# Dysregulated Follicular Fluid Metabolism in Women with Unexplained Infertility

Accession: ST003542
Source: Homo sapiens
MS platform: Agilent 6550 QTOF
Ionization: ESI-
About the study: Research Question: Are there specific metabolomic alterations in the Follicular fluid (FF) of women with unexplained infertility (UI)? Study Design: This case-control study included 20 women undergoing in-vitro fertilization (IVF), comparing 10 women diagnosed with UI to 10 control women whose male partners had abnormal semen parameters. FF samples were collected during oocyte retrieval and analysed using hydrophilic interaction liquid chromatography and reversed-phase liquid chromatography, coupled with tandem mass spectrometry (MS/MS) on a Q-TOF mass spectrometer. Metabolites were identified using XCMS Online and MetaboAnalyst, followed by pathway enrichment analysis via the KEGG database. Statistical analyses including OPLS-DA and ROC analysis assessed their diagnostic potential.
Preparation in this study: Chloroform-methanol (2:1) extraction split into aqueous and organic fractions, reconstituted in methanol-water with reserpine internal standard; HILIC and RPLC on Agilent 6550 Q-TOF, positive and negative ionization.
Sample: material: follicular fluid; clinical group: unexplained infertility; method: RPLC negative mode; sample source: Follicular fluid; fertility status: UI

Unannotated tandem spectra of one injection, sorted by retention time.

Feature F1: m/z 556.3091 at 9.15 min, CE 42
peak_mz = [281.244, 282.247, 224.065, 279.226, 152.993, 168.038]
h = [100, 23, 10, 5, 4, 3]

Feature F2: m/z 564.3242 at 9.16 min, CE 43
peak_mz = [281.245, 282.247, 279.229, 224.065, 280.232, 168.039, 152.993]
h = [100, 21, 19, 10, 4, 4, 3]

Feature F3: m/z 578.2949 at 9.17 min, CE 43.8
peak_mz = [305.244, 224.066, 303.228, 304.233, 168.039, 306.247, 152.993, 307.257, 162.837, 242.075, 259.237, 225.064, 231.209]
h = [100, 29, 19, 13, 13, 12, 8, 5, 3, 3, 3, 3, 2]

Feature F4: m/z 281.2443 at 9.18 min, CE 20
peak_mz = [281.244, 216.984, 208.983, 240.986, 231.000, 129.872, 244.982, 190.987, 166.988, 260.981, 184.998, 198.060, 194.982, 126.999, 178.990, 239.130, 264.986, 262.948, 222.981, 233.055, 187.026, 142.995]
h = [100, 13, 9, 8, 8, 6, 5, 5, 5, 5, 4, 4, 4, 4, 4, 4, 3, 3, 3, 3, 3, 2]

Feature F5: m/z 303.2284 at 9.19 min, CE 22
peak_mz = [303.228, 228.983, 244.990, 239.009, 224.967, 136.118, 283.345, 264.964, 285.995, 190.053, 134.986, 254.999, 258.999, 222.992, 265.045, 264.984, 200.993, 224.993, 116.974, 210.000, 216.984, 192.987]
h = [100, 39, 36, 32, 28, 28, 28, 26, 26, 25, 23, 22, 22, 21, 20, 20, 20, 19, 18, 18, 17, 17]

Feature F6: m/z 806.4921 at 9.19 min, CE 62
peak_mz = [311.163, 312.167, 183.008, 313.164, 184.013]
h = [100, 19, 13, 9, 4]

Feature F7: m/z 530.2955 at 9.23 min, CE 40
peak_mz = [255.230, 256.232, 224.066, 168.040, 152.994]
h = [100, 20, 6, 4, 2]

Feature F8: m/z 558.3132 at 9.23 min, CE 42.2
peak_mz = [281.244, 283.259, 282.246, 224.065, 284.263, 152.994, 168.037]
h = [100, 38, 20, 15, 9, 4, 2]

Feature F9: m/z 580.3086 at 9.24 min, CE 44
peak_mz = [305.243, 307.260, 306.247, 224.064, 152.994, 168.039, 303.228, 295.260, 242.075, 308.262, 304.232, 194.049, 491.917, 133.957, 257.144]
h = [100, 24, 14, 11, 10, 6, 5, 4, 3, 3, 3, 2, 2, 2, 2]

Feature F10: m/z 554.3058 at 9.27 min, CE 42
peak_mz = [281.245, 279.229, 282.248, 224.066, 283.260, 168.040, 269.245, 280.232, 152.993]
h = [100, 24, 15, 11, 5, 5, 5, 4, 3]

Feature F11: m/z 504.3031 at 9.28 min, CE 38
peak_mz = [281.245, 282.248, 279.229, 224.065, 168.041, 280.231, 152.992, 283.259, 242.074]
h = [100, 21, 18, 10, 5, 4, 4, 4, 2]

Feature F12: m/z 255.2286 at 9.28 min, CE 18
peak_mz = [255.229, 216.982, 190.989, 192.983, 219.842, 135.003, 128.995, 152.995, 131.012, 188.993, 215.986, 171.002, 228.985, 210.996, 237.150, 214.961, 237.229, 226.987, 153.866]
h = [100, 6, 6, 5, 5, 5, 4, 4, 3, 3, 2, 2, 2, 2, 2, 2, 2, 1, 1]

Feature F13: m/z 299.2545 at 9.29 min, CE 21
peak_mz = [253.247, 299.255, 216.986, 278.981, 282.983, 232.980, 164.995, 154.991, 279.000, 237.027, 192.977, 280.994, 219.019, 195.004, 198.021, 204.985, 280.966, 218.996, 240.983, 229.082, 193.006, 132.984]
h = [100, 52, 35, 34, 24, 19, 18, 17, 16, 16, 14, 13, 12, 12, 12, 11, 10, 9, 9, 9, 9, 9]

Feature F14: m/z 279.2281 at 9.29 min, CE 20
peak_mz = [279.228, 238.989, 136.998, 104.994, 194.979, 260.990, 171.990, 211.036, 188.992, 233.149, 254.980, 240.980, 216.980, 164.983, 233.124, 213.871, 260.931, 170.994, 221.000, 153.014, 261.049, 258.988]
h = [100, 21, 19, 18, 16, 13, 12, 12, 10, 10, 9, 9, 7, 7, 6, 6, 6, 6, 5, 4, 4, 4]

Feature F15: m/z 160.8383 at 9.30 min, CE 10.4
peak_mz = [118.027, 160.837, 142.921, 114.995, 120.935, 117.925, 119.047, 116.914, 116.925, 118.050, 142.946]
h = [100, 75, 52, 48, 39, 26, 16, 15, 12, 8, 4]

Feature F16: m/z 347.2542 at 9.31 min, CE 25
peak_mz = [328.976, 190.990, 252.989, 181.004, 211.983, 240.979, 280.986, 269.156, 200.994, 310.986, 213.980, 264.988, 154.989, 246.998, 140.992, 207.020, 271.973, 255.225, 316.976, 290.951, 319.971, 288.982]
h = [100, 83, 62, 49, 48, 43, 43, 41, 39, 37, 36, 36, 33, 32, 32, 31, 30, 29, 28, 28, 27, 26]

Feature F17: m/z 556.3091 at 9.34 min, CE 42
peak_mz = [281.245, 283.260, 282.247, 224.065, 284.264, 279.228, 152.991, 168.040]
h = [100, 49, 19, 11, 7, 4, 3, 3]

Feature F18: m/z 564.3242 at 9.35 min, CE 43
peak_mz = [281.245, 282.248, 283.260, 224.066, 279.229, 168.040, 152.994, 242.077, 280.233]
h = [100, 16, 14, 14, 13, 7, 3, 3, 3]

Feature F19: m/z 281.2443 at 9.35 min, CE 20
peak_mz = [281.244, 260.997, 244.983, 254.981, 240.983, 194.980, 164.989, 187.965, 127.049, 216.980, 264.985, 110.993, 235.982, 128.991, 213.995, 198.992, 101.966, 242.982, 215.179, 181.008, 181.074, 217.986]
h = [100, 9, 8, 8, 7, 7, 6, 6, 6, 5, 5, 5, 5, 5, 4, 4, 3, 3, 3, 3, 3, 3]

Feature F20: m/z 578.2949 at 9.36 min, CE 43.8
peak_mz = [305.243, 303.228, 224.065, 306.246, 307.259, 168.040, 152.991, 304.235, 242.077, 259.233, 295.260, 303.199, 225.069, 392.988, 205.193, 162.834, 352.976, 380.967]
h = [100, 26, 24, 19, 16, 14, 8, 7, 6, 5, 5, 4, 3, 3, 3, 3, 2, 2]

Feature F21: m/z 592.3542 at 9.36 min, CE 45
peak_mz = [307.259, 279.228, 152.992, 308.262, 241.008, 309.274, 168.039, 280.230, 310.281, 305.241, 170.981, 304.006, 310.967, 130.984, 225.067, 350.978, 378.998, 104.956, 242.066, 131.027, 474.976, 310.257]
h = [100, 67, 51, 26, 21, 16, 11, 8, 5, 5, 4, 4, 4, 4, 4, 4, 4, 4, 3, 3, 3, 3]

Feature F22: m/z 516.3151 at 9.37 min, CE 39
peak_mz = [466.324, 168.039, 377.241, 241.213, 467.328, 224.065, 378.245, 239.231, 278.984, 242.217, 295.259, 328.977, 162.838, 352.980, 407.981, 436.956, 468.333, 196.971, 292.980, 125.095, 395.245, 463.043]
h = [100, 86, 53, 37, 34, 25, 17, 13, 9, 9, 8, 8, 8, 7, 6, 6, 6, 5, 5, 5, 5, 5]

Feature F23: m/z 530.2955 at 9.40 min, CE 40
peak_mz = [255.230, 256.232, 224.066, 168.040, 152.993]
h = [100, 23, 9, 4, 3]

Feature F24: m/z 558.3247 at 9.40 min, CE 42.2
peak_mz = [283.260, 284.263, 281.245, 224.067, 282.249, 168.039, 285.266]
h = [100, 17, 11, 10, 5, 3, 2]

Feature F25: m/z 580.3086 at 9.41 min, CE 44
peak_mz = [307.260, 305.245, 224.066, 308.261, 306.247, 309.275, 152.991, 168.037, 304.232, 303.225, 295.257, 246.977, 364.979, 298.281, 242.078, 378.994, 352.967, 412.991, 286.989, 338.989, 354.987, 360.983]
h = [100, 98, 33, 27, 22, 10, 10, 8, 8, 8, 5, 4, 4, 4, 4, 4, 4, 4, 3, 3, 3, 3]

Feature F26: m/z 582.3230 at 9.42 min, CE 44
peak_mz = [307.260, 309.274, 305.244, 308.262, 168.040, 224.064, 152.993, 306.247, 310.278, 338.974, 242.072, 405.983, 225.069, 243.083, 299.978, 113.020, 168.016, 396.969, 309.225]
h = [100, 33, 23, 20, 15, 10, 7, 6, 6, 4, 4, 3, 2, 2, 2, 2, 2, 2, 2]

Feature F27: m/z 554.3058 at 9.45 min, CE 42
peak_mz = [281.245, 283.260, 279.229, 224.065, 282.247, 269.244, 168.041, 280.231, 152.993, 242.075]
h = [100, 75, 30, 20, 18, 11, 10, 6, 5, 3]

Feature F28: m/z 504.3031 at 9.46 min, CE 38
peak_mz = [281.244, 283.261, 279.229, 282.248, 224.065, 168.040, 280.232, 152.993, 309.276, 242.076, 310.280, 283.209]
h = [100, 97, 29, 19, 17, 13, 10, 10, 5, 5, 3, 2]

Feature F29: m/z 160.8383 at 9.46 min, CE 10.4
peak_mz = [160.838, 118.031, 132.988, 139.819, 140.999]
h = [100, 21, 18, 12, 4]

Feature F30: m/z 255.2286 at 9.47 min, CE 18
peak_mz = [255.229, 221.835, 154.988, 219.839, 143.004, 178.995, 235.003, 188.993, 186.993, 215.005, 129.070, 132.972, 185.875, 236.991, 190.989, 203.838, 208.997, 228.986, 149.018, 238.987, 190.971, 155.013]
h = [100, 19, 17, 10, 10, 7, 5, 5, 5, 5, 4, 4, 4, 3, 3, 3, 3, 3, 3, 2, 2, 1]

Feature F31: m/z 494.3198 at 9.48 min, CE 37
peak_mz = [269.245, 270.246, 224.064, 152.990, 168.040, 328.975, 242.076, 141.124, 162.823, 424.979, 349.973, 271.246, 116.994, 414.995, 283.263, 246.991, 306.010, 233.151, 348.971, 248.980, 269.208, 148.982]
h = [100, 23, 11, 10, 7, 5, 4, 4, 4, 4, 4, 4, 4, 4, 4, 3, 3, 3, 3, 3, 3, 3]

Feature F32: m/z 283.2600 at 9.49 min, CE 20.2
peak_mz = [283.259, 266.983, 266.998, 194.986, 166.993, 142.981, 125.090, 234.967, 182.985, 152.990, 205.024, 201.011, 126.971, 216.977, 267.257, 213.013, 202.986, 237.000, 265.240, 263.011, 214.990, 211.203]
h = [100, 10, 8, 8, 6, 6, 6, 5, 5, 5, 5, 5, 5, 4, 4, 4, 4, 4, 4, 4, 3, 3]

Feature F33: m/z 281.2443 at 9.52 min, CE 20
peak_mz = [281.242, 125.016, 166.989, 214.992, 222.994, 262.988, 221.083, 264.985, 178.990, 191.103, 116.996, 156.985, 256.958, 159.005, 185.010, 122.984, 241.031, 221.021, 108.988, 204.975, 163.965, 167.011]
h = [100, 10, 8, 6, 5, 5, 4, 4, 4, 4, 4, 4, 4, 3, 3, 3, 3, 2, 2, 2, 2, 2]

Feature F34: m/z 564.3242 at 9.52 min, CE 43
peak_mz = [283.260, 281.244, 279.229, 224.066, 282.247, 168.039, 152.993, 242.076, 280.233]
h = [100, 59, 21, 17, 10, 6, 5, 4, 3]

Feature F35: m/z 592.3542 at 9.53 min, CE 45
peak_mz = [309.275, 307.260, 152.994, 279.229, 310.278, 224.066, 308.260, 168.039, 241.007, 310.243, 350.989, 242.077, 408.982, 280.227, 446.992, 484.980, 311.280, 390.991, 214.991, 352.983, 453.976, 371.962]
h = [100, 60, 26, 23, 19, 16, 12, 9, 9, 3, 3, 3, 3, 3, 3, 3, 3, 3, 2, 2, 2, 2]

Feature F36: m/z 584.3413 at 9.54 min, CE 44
peak_mz = [309.275, 310.278, 307.259, 224.065, 308.262, 303.225, 168.039, 311.280, 402.975, 307.226, 146.064, 152.992, 307.999, 539.164, 310.235, 318.981]
h = [100, 28, 19, 10, 7, 5, 5, 4, 3, 3, 3, 3, 2, 2, 2, 2]

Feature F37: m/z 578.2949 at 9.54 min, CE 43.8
peak_mz = [305.244, 303.228, 307.259, 224.066, 306.245, 259.240, 168.040, 152.992, 304.231, 295.262, 352.983, 242.078, 259.223, 260.239, 376.970, 322.988, 290.980, 129.090, 205.187, 295.201, 142.984, 266.982]
h = [100, 60, 44, 41, 17, 17, 16, 14, 14, 13, 7, 7, 6, 6, 5, 5, 5, 5, 4, 4, 4, 4]

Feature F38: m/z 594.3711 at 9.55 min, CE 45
peak_mz = [309.275, 152.992, 281.243, 241.008, 310.279, 279.229, 224.065, 315.046, 168.039, 102.952, 280.232, 304.974, 282.246, 439.982, 290.132, 242.984, 342.991, 308.262, 134.983, 130.992, 198.990, 356.005]
h = [100, 52, 39, 29, 27, 25, 10, 9, 5, 4, 3, 3, 3, 3, 3, 3, 3, 3, 2, 2, 2, 2]

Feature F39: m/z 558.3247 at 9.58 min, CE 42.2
peak_mz = [283.261, 284.264, 224.066, 283.322, 285.266, 168.039, 152.993, 283.350]
h = [100, 20, 9, 3, 3, 3, 2, 2]

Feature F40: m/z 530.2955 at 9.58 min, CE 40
peak_mz = [255.230, 256.233, 224.065, 168.040, 152.993, 305.242]
h = [100, 25, 13, 7, 4, 2]

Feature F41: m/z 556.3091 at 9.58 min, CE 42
peak_mz = [283.261, 284.263, 281.245, 224.066, 168.040, 282.247, 152.993]
h = [100, 17, 13, 9, 4, 3, 3]

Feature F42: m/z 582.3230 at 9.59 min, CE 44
peak_mz = [309.275, 307.259, 310.278, 224.065, 308.263, 305.246, 168.040, 242.076, 152.993, 297.279, 306.247]
h = [100, 42, 21, 17, 13, 7, 7, 6, 6, 3, 2]

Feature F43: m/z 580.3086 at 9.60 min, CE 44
peak_mz = [307.259, 305.243, 309.276, 224.065, 308.264, 306.247, 168.039, 295.258, 152.993, 242.076, 297.274, 390.972, 283.249, 303.227, 231.003, 261.219, 346.990, 213.101, 316.970, 358.992, 296.237, 340.952]
h = [100, 64, 57, 31, 21, 15, 14, 10, 9, 8, 6, 5, 4, 4, 4, 4, 3, 3, 3, 3, 3, 3]

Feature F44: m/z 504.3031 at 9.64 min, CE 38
peak_mz = [283.260, 281.245, 279.229, 224.066, 282.247, 152.992, 280.232, 242.075, 168.038]
h = [100, 24, 13, 13, 7, 7, 3, 3, 3]

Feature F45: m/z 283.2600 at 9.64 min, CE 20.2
peak_mz = [283.260, 266.984, 214.987, 226.997, 141.012, 104.992, 166.989, 255.026, 128.993, 206.974, 246.993, 234.994, 264.975, 255.081, 148.986, 202.016, 220.979, 216.988, 188.993, 221.000, 263.016, 256.011]
h = [100, 11, 8, 7, 7, 6, 6, 6, 5, 5, 5, 5, 4, 3, 3, 3, 3, 3, 2, 2, 2, 1]

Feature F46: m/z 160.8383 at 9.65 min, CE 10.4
peak_mz = [160.839, 118.028, 142.989, 135.018, 114.979, 138.014, 118.989]
h = [100, 45, 44, 20, 13, 12, 8]

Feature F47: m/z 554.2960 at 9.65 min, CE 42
peak_mz = [283.261, 281.244, 279.229, 224.066, 168.041, 282.248, 152.993, 280.233, 269.246, 242.076]
h = [100, 27, 19, 15, 5, 5, 4, 4, 3, 2]

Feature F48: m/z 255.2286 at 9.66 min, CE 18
peak_mz = [255.229, 228.986, 234.997, 217.011, 216.989, 197.013, 192.983, 208.997, 203.829, 104.994, 170.981, 219.842, 123.004, 216.956, 188.964, 125.871, 239.009, 184.870, 205.010, 201.816, 154.990, 218.975]
h = [100, 14, 13, 10, 9, 8, 8, 7, 7, 6, 6, 5, 5, 5, 5, 4, 4, 4, 3, 3, 3, 3]

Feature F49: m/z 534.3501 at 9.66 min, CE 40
peak_mz = [309.275, 310.279, 168.039, 255.229, 257.234, 224.065, 152.991, 380.966, 311.288, 337.305, 142.141, 519.395, 514.961, 225.068, 194.048, 256.229, 254.966, 361.958, 311.213, 192.986, 184.876, 517.380]
h = [100, 31, 15, 14, 10, 10, 5, 5, 4, 4, 4, 4, 4, 3, 3, 3, 3, 3, 3, 3, 3, 3]

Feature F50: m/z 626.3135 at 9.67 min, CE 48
peak_mz = [102.954, 104.951, 283.260, 224.060, 358.987, 338.979, 336.179, 153.866, 326.980, 368.992, 284.266, 376.984, 380.991, 152.991, 162.999, 384.997, 316.983, 438.977, 321.983, 236.973, 308.963, 421.982]
h = [100, 27, 22, 8, 7, 7, 6, 5, 5, 5, 5, 5, 5, 5, 5, 5, 5, 4, 4, 4, 4, 4]

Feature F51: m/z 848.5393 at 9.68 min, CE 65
peak_mz = [325.179, 326.183, 183.008, 327.180, 184.016]
h = [100, 25, 13, 6, 5]

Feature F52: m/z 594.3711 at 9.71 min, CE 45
peak_mz = [309.275, 310.279, 281.243, 152.993, 224.065, 241.005, 168.041, 141.091, 279.226, 311.283, 110.016, 267.109, 224.044, 192.978, 196.959, 231.002, 241.947, 280.228]
h = [100, 24, 20, 17, 14, 8, 7, 4, 4, 3, 3, 2, 2, 2, 2, 2, 2, 2]

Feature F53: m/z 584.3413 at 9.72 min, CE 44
peak_mz = [309.275, 310.278, 152.991, 224.065, 307.256, 168.037, 309.227, 303.224]
h = [100, 22, 8, 6, 5, 4, 3, 2]

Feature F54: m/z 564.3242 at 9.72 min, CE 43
peak_mz = [283.260, 281.244, 279.229, 224.065, 168.039, 282.247, 152.992, 242.076, 280.230]
h = [100, 26, 15, 12, 5, 4, 4, 3, 2]

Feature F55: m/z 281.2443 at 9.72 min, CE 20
peak_mz = [281.245, 216.986, 240.987, 222.977, 216.966, 166.993, 242.991, 264.989, 130.984, 263.010, 194.984, 244.994, 232.980, 235.007, 222.997, 237.033, 239.036, 165.010, 132.984, 236.973, 120.988, 177.011]
h = [100, 18, 17, 9, 8, 7, 7, 7, 6, 6, 6, 6, 5, 5, 4, 4, 4, 4, 4, 3, 3, 3]

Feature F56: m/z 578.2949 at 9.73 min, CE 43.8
peak_mz = [305.244, 303.228, 224.065, 307.259, 168.039, 242.077, 304.231, 297.276, 295.259, 152.993, 306.246, 101.001, 130.988, 363.017, 390.973, 400.979, 326.981, 162.835, 436.995, 259.236, 296.262, 296.987]
h = [100, 69, 43, 37, 33, 32, 27, 22, 17, 12, 12, 8, 8, 7, 7, 7, 6, 6, 6, 6, 6, 6]

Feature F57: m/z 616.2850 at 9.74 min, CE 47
peak_mz = [152.993, 303.230, 241.007, 283.261, 315.040, 414.973, 331.258, 134.980, 259.235, 430.966, 498.968, 266.979, 118.990, 171.008, 346.983, 242.077, 345.977, 331.218, 374.955, 163.070, 333.288, 469.966]
h = [100, 37, 33, 15, 15, 13, 10, 10, 10, 9, 8, 8, 8, 7, 7, 7, 7, 7, 7, 7, 7, 6]

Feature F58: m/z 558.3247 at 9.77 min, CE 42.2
peak_mz = [283.260, 284.264, 224.065, 168.039, 152.992]
h = [100, 29, 11, 5, 3]

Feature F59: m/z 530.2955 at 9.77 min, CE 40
peak_mz = [255.229, 256.233, 224.066, 242.077, 309.275]
h = [100, 20, 10, 2, 2]

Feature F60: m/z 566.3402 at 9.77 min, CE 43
peak_mz = [283.261, 284.264, 224.066, 281.244, 168.039, 152.993, 242.076]
h = [100, 19, 10, 7, 3, 3, 2]
